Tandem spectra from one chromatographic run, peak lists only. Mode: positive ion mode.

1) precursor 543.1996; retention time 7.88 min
283.0926:999 284.0955:183 483.2381:37 543.2001:531

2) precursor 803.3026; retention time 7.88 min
283.0925:157 284.0996:16 543.1987:574 544.2020:157 545.2073:37 803.3048:999

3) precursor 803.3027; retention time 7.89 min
283.0926:217 284.0972:41 543.1985:680 544.2021:232 545.2041:42 803.3054:999

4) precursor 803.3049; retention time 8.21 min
243.1031:49 265.0852:46 283.0922:999 284.0957:131 525.1959:46 543.2002:485 544.2036:211 545.1983:51 800.2966:94 803.3051:936

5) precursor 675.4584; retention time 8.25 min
177.0521:999 210.2206:232 243.1015:160 248.1267:154 375.2646:212 403.3024:164 585.4242:338 586.4351:264

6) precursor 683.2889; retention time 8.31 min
301.1392:477 302.1458:58 329.1351:999 330.1361:228 377.1376:171 414.1980:67 481.2596:145 482.2637:229 514.2637:64 683.2839:728

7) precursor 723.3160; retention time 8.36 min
240.0021:89 337.1376:71 338.1462:49 377.1452:49 409.1633:74 538.1583:751 539.1635:430 540.1663:142 721.5168:55 723.3138:999

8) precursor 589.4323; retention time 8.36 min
283.0968:33 587.5474:145 589.4269:999

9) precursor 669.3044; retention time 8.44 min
93.0685:60 135.1165:374 136.1186:69 153.1267:571 154.1268:55 163.0380:392 203.0323:999 204.0344:121 215.0341:186 315.1627:105

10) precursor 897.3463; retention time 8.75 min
515.2043:432 516.2094:177 543.1981:739 544.1996:222 695.3232:131 696.3278:335 697.3291:86 728.3118:150 729.3179:94 897.3474:999

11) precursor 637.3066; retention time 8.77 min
147.1142:78 337.0215:299 393.0856:438 394.0915:84 469.1152:52 525.1818:332 526.1844:81 581.2429:999 582.2476:314 637.3052:346

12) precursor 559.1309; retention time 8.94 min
223.0581:32 224.0540:32 225.0436:64 287.0069:38 299.0635:60 301.0623:49 356.0724:36 357.0675:84 358.0648:32 559.1312:999

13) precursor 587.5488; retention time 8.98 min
147.7141:50 587.5470:999

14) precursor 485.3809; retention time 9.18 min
203.0333:68 402.4038:44 485.3797:999

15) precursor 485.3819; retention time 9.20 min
402.4123:48 485.3820:999

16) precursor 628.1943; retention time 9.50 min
223.0631:643 225.0433:189 281.0515:141 285.0089:304 299.0612:467 355.0679:999 356.0689:385 357.0663:252 359.0270:230 371.0989:179

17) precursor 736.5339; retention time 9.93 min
482.3062:8 736.5352:999

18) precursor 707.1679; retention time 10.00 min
285.0068:30 299.0613:44 301.0621:33 355.0629:35 356.0712:47 357.0652:84 360.0303:31 373.1034:28 577.5228:39 707.1710:999

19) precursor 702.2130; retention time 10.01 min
223.0623:493 285.0094:337 299.0587:494 300.0601:176 355.0691:999 356.0706:390 359.0287:420 371.1002:250 577.5192:264 603.5353:187

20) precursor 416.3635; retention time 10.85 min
123.0798:91 149.0948:31 150.0668:168 151.0744:999 152.0798:74 164.0798:42 177.0888:99 191.1056:138 205.1210:57 416.3643:138

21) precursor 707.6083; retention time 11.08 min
705.5905:26 707.6072:999

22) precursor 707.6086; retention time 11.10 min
203.0522:35 705.4830:37 705.5901:162 707.6064:999

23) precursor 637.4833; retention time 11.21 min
283.2598:196 284.2715:56 311.2961:150 312.2921:48 634.4548:52 637.4818:999

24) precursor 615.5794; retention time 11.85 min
237.9821:26 615.5809:999

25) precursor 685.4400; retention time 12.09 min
90.9758:42 615.4981:999 616.5012:424 617.5040:91 618.4976:38 685.4360:926

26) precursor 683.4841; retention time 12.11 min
551.3273:54 615.4948:999 616.4985:464 617.5054:144

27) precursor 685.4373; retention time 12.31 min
215.9986:68 683.4337:68 683.5120:55 685.4373:999

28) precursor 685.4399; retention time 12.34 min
579.0956:42 683.4345:48 685.4392:999

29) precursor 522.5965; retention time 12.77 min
152.9635:53 173.9856:55 270.3155:49 298.3434:47 522.6005:999

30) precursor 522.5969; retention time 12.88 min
173.9828:54 522.5967:999

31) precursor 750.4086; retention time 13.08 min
148.9966:93 469.2644:26 603.5408:24 625.5196:48 626.5223:22 709.3804:999 710.3895:389 711.3824:482 712.3863:152 747.4930:26

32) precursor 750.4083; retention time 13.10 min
148.9961:148 469.2711:38 603.5405:46 604.5412:38 625.5137:79 709.3814:999 710.3864:507 711.3809:569 712.3851:176 713.3868:41

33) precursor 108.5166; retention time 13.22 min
57.9374:849 88.0047:297 97.0088:999 99.9457:264 101.9477:297 106.0142:395

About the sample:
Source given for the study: food metagenome
Instrument: maXis
Preparation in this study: Standard ethanol extraction of food; C18 reversed-phase UHPLC, Bruker maXis Impact QTOF, positive polarity LC-MS/MS.
Material: Grapefruit_peel
Extract: ethanol
Method: C18 UHPLC, positive mode, maXis Impact
Data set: GFOP - Food - plate26 fruit/veg mixed
